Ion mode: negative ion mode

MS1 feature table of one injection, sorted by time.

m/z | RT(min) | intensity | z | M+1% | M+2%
977.680 | 17.05 | 3.7e1 | - | - | -
989.692 | 17.05 | 3.6e1 | - | - | -
936.647 | 17.05 | 3.0e1 | - | - | -
798.597 | 17.05 | 3.0e1 | - | - | -
961.708 | 17.05 | 2.9e1 | - | - | -
118.900 | 17.05 | 2.8e1 | - | - | -
234.821 | 17.05 | 2.7e1 | - | - | -
993.715 | 17.06 | 6.9e1 | - | - | -
949.686 | 17.06 | 4.2e1 | - | - | -
101.931 | 17.06 | 4.2e1 | - | - | -
946.684 | 17.06 | 3.7e1 | - | - | -
136.858 | 17.06 | 2.7e1 | - | - | -
1010.693 | 17.06 | 1.5e1 | - | - | -
927.671 | 17.06 | 6.9e1 | - | - | -
523.338 | 17.06 | 4.5e1 | - | - | -
438.347 | 17.06 | 3.8e1 | - | - | -
746.569 | 17.06 | 2.5e1 | - | - | -
1035.724 | 17.07 | 6.5e1 | - | - | -
817.585 | 17.07 | 6.0e1 | - | - | -
957.691 | 17.07 | 4.6e1 | - | - | -
1065.778 | 17.07 | 3.5e1 | - | - | -
771.594 | 17.07 | 3.0e1 | - | - | -
1066.740 | 17.07 | 2.2e1 | - | - | -
994.740 | 17.08 | 5.5e1 | - | - | -
789.555 | 17.08 | 5.3e1 | - | - | -
613.429 | 17.08 | 4.6e1 | - | - | -
1006.706 | 17.08 | 4.4e1 | - | - | -
920.673 | 17.08 | 3.1e1 | - | - | -
971.694 | 17.08 | 2.6e1 | - | - | -
1093.757 | 17.08 | 1.9e1 | - | - | -
921.657 | 17.09 | 4.9e1 | - | - | -
1008.737 | 17.09 | 4.4e1 | - | - | -
979.701 | 17.09 | 2.6e1 | - | - | -
611.446 | 17.09 | 2.4e1 | - | - | -
1095.776 | 17.09 | 1.9e1 | - | - | -
914.677 | 17.10 | 7.0e1 | - | - | -
923.645 | 17.10 | 6.1e1 | - | - | -
735.537 | 17.10 | 4.5e1 | - | - | -
509.355 | 17.10 | 3.6e1 | - | - | -
234.818 | 17.10 | 3.4e1 | - | - | -
1035.732 | 17.11 | 6.9e1 | - | - | -
677.414 | 17.11 | 6.9e1 | 1 | 42 | -
745.580 | 17.11 | 6.9e1 | - | - | -
790.575 | 17.11 | 3.2e1 | - | - | -
199.852 | 17.11 | 3.0e1 | - | - | -
681.520 | 17.12 | 5.8e1 | - | - | -
1009.731 | 17.12 | 3.9e1 | - | - | -
497.336 | 17.12 | 3.5e1 | - | - | -
973.668 | 17.12 | 3.1e1 | - | - | -
936.668 | 17.12 | 3.0e1 | - | - | -
629.425 | 17.12 | 2.6e1 | - | - | -
891.650 | 17.12 | 2.4e1 | - | - | -
1133.780 | 17.12 | 2.2e1 | - | - | -
1005.706 | 17.12 | 5.2e1 | - | - | -
1063.780 | 17.12 | 4.1e1 | - | - | -
946.670 | 17.12 | 3.8e1 | - | - | -
485.285 | 17.13 | 5.0e1 | - | - | -
1036.734 | 17.13 | 4.8e1 | 1 | 76 | -
1023.727 | 17.13 | 4.6e1 | 1 | 44 | -
1019.716 | 17.13 | 3.5e1 | - | - | -
293.179 | 17.13 | 3.1e1 | - | - | -
972.685 | 17.13 | 2.0e1 | - | - | -
773.594 | 17.14 | 6.3e1 | - | - | -
789.567 | 17.14 | 6.0e1 | - | - | -
897.653 | 17.14 | 5.4e1 | - | - | -
848.629 | 17.14 | 3.8e1 | - | - | -
1081.752 | 17.14 | 2.8e1 | - | - | -
978.684 | 17.14 | 2.4e1 | - | - | -
585.375 | 17.15 | 5.4e1 | - | - | -
815.599 | 17.15 | 4.8e1 | - | - | -
992.702 | 17.15 | 2.6e1 | - | - | -
733.589 | 17.15 | 2.4e1 | - | - | -
994.715 | 17.16 | 4.7e1 | - | - | -
785.581 | 17.16 | 4.7e1 | - | - | -
729.513 | 17.16 | 3.6e1 | - | - | -
577.451 | 17.17 | 4.7e1 | - | - | -
934.674 | 17.17 | 3.8e1 | - | - | -
957.674 | 17.17 | 3.4e1 | - | - | -
496.337 | 17.17 | 3.1e1 | - | - | -
954.690 | 17.17 | 2.7e1 | - | - | -
406.274 | 17.17 | 3.4e1 | - | - | -
137.892 | 17.17 | 2.5e1 | - | - | -
649.242 | 17.17 | 2.4e1 | - | - | -
905.680 | 17.18 | 5.9e1 | - | - | -
117.923 | 17.18 | 4.7e1 | - | - | -
709.532 | 17.18 | 2.7e1 | - | - | -
811.623 | 17.18 | 2.0e1 | - | - | -
802.585 | 17.18 | 2.0e1 | - | - | -
941.690 | 17.19 | 6.5e1 | - | - | -
914.667 | 17.19 | 6.5e1 | - | - | -
993.732 | 17.19 | 6.3e1 | - | - | -
860.628 | 17.19 | 5.8e1 | - | - | -
349.236 | 17.19 | 5.1e1 | - | - | -
1006.689 | 17.19 | 3.9e1 | - | - | -
691.523 | 17.19 | 3.4e1 | - | - | -
816.563 | 17.19 | 2.8e1 | - | - | -
967.703 | 17.19 | 2.4e1 | - | - | -
687.501 | 17.19 | 2.1e1 | - | - | -
219.844 | 17.19 | 1.8e1 | - | - | -
714.518 | 17.20 | 5.6e1 | - | - | -
